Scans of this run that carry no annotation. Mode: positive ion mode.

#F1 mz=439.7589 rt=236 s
86.0977 35
110.0734 14
132.1029 16
153.0180 16
155.0816 15
167.0934 31
195.0840 20
209.0934 9
211.1185 10
222.0884 12
239.1135 100
240.1155 8
266.1179 15
283.1403 13
294.1200 12
332.1372 8
367.1728 68
368.1730 15

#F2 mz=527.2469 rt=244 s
137.0609 13
149.1323 14
177.1281 6
195.1368 4
365.1095 9
527.2474 100

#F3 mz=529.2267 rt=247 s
271.0410 6
317.0855 7
335.0944 8
365.1050 9
527.2046 12
527.2458 8
529.2266 100

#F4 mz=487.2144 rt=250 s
333.0739 16
335.0949 14
487.2179 100

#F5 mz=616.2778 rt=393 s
155.0100 6
176.9915 7
203.0522 5
263.2381 4
265.0085 16
283.0183 39
337.2729 100
338.2782 17
357.0557 4
377.2680 5
439.2221 27
440.2254 4
457.2326 16
473.1943 10
477.9856 4
540.0045 6
558.0187 3
601.2765 4

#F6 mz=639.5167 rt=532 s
177.0723 12
191.0874 14
195.0460 24
343.2459 18
445.3152 22
459.3310 49
460.3322 15
471.3282 11
473.3455 26
474.3490 19
487.3575 25
501.3806 12
515.3870 13
529.4027 15
557.4414 15
621.5104 22
622.5025 17
639.5162 100

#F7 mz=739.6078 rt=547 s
184.0729 52
185.0788 5
186.0763 3
308.2962 4
381.2979 100
382.3011 19
383.3041 4
433.2347 3
736.5732 3

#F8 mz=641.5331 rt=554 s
177.0722 12
191.0876 11
195.0485 12
211.0424 5
345.2594 12
445.3149 15
446.3175 5
459.3283 17
460.3268 5
473.3441 15
474.3475 5
487.3670 10
488.3634 4
501.3777 6
597.4119 4
597.5493 4
623.5200 6
641.5334 100

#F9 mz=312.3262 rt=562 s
88.0762 10
312.3266 100

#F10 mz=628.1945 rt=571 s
167.0566 14
223.0624 59
224.0655 9
225.0437 24
281.0507 13
285.0103 45
286.0111 15
297.0851 11
299.0608 53
300.0686 9
303.0152 9
355.0697 100
356.0706 40
357.0637 17
359.0321 24
360.0340 15
371.0995 20
429.0850 12

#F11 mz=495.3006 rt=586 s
493.3820 3
495.3002 100

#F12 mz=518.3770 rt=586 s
249.0683 4
305.1312 34
306.1346 5
361.1940 100
362.1976 27
417.2566 60
418.2640 18
473.3145 19
474.3266 14

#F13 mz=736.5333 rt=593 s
184.0734 24
185.0753 2
734.5682 2
736.5341 100

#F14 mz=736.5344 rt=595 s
184.0735 27
185.0759 2
482.3107 1
734.5701 2
736.5345 100

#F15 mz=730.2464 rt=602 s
125.0006 2
184.0734 100
185.0806 4
601.5180 3
727.4673 19
727.9708 11
728.4736 4

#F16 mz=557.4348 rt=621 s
161.0685 20
162.0533 4
162.0736 3
165.0623 4
171.0592 4
179.0793 6
189.0663 22
207.0762 100
208.0804 14
209.0840 4
557.4314 81

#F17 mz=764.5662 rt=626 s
184.0733 19
185.0775 2
186.0776 1
348.2842 1
482.3120 1
761.5870 2
762.5991 1
764.5655 100

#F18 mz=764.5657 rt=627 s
125.0000 1
184.0731 21
185.0773 3
348.2849 1
482.3075 1
761.5889 2
764.5657 100

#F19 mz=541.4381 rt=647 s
145.0757 5
146.0596 3
148.0404 3
155.0604 9
156.0690 6
162.0564 5
172.0634 2
173.0715 26
174.0728 4
176.0703 3
191.0818 100
192.0855 10
541.4355 40

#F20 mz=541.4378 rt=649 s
145.0749 6
146.0649 2
148.0400 4
149.0725 3
155.0603 7
156.0683 8
162.0549 6
173.0714 31
174.0764 4
175.0861 2
191.0402 2
191.0819 100
192.0845 17
235.0054 3
250.9957 3
264.9787 2
523.4223 2
541.4373 42

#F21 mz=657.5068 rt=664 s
655.5043 3
657.5074 100

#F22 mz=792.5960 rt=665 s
184.0713 3
792.5977 100

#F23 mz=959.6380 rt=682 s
117.0928 3
359.2043 3
417.2453 3
475.2910 5
591.3755 3
707.4648 5
897.6848 7
898.7010 6
956.7018 3
957.1735 3
957.6428 3
959.6412 100

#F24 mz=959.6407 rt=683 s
417.2374 3
475.2805 2
591.3660 3
649.4073 4
707.4540 4
765.4977 3
766.4950 3
823.5341 3
881.5872 4
897.6989 9
898.7061 6
899.6974 3
901.7360 2
957.1661 5
957.6780 4
959.6413 100

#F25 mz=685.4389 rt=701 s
683.9384 7
685.4378 100

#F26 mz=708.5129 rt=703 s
439.2022 11
440.2083 5
495.2669 63
496.2720 27
497.2694 4
551.3293 83
552.3308 33
553.3413 6
607.3922 99
608.3947 49
609.3980 13
663.4521 100
664.4583 54
665.4656 10
705.8002 3

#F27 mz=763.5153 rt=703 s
59.0626 2
101.0710 100
102.0733 6
120.9661 8
164.0082 10
184.0741 14
599.5098 8
600.5099 4
621.4880 11
622.4846 6
719.4667 8
720.4766 2
763.5184 5

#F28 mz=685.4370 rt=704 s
609.3990 1
685.4368 100

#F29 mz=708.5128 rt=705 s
439.2038 14
440.2094 5
495.2675 71
496.2713 24
497.2709 3
551.3297 97
552.3329 35
553.3339 7
607.3912 100
608.3959 43
609.3968 8
663.4551 87
664.4593 42
665.4622 9
708.5059 2

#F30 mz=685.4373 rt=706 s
685.4373 100

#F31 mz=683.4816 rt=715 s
90.9773 6
607.3896 2
615.4958 100
616.5004 45
617.5051 11

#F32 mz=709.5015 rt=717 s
327.2368 2
495.2680 6
496.2671 3
551.3290 6
607.3933 5
608.3828 3
641.5118 100
642.5163 52
643.5182 10
663.4518 7
664.4543 4
705.8004 6
706.1260 8
706.4796 4
707.4650 2

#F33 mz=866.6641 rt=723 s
866.6687 100

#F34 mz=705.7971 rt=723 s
339.2885 7
495.2663 5
533.3285 6
539.8554 6
551.3304 9
607.3911 10
641.5107 100
642.5156 45
663.4587 10
664.4503 5
690.4687 6
690.8089 5
705.8019 48

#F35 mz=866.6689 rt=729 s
864.6650 1
866.6711 100

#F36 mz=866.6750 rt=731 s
866.4071 2
866.6713 100

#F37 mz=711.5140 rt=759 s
643.3625 3
643.5301 100
644.5319 51
645.5364 16

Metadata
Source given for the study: food metagenome
Acquired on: maXis
Extract: ethanol-water (19:1)
Material: Cashew_nuts_NFS
Method: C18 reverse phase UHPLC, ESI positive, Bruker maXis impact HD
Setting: solid material, frozen
Food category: food_source_plant
Title: GFOP - Food - Beverage - Data set 1
Repository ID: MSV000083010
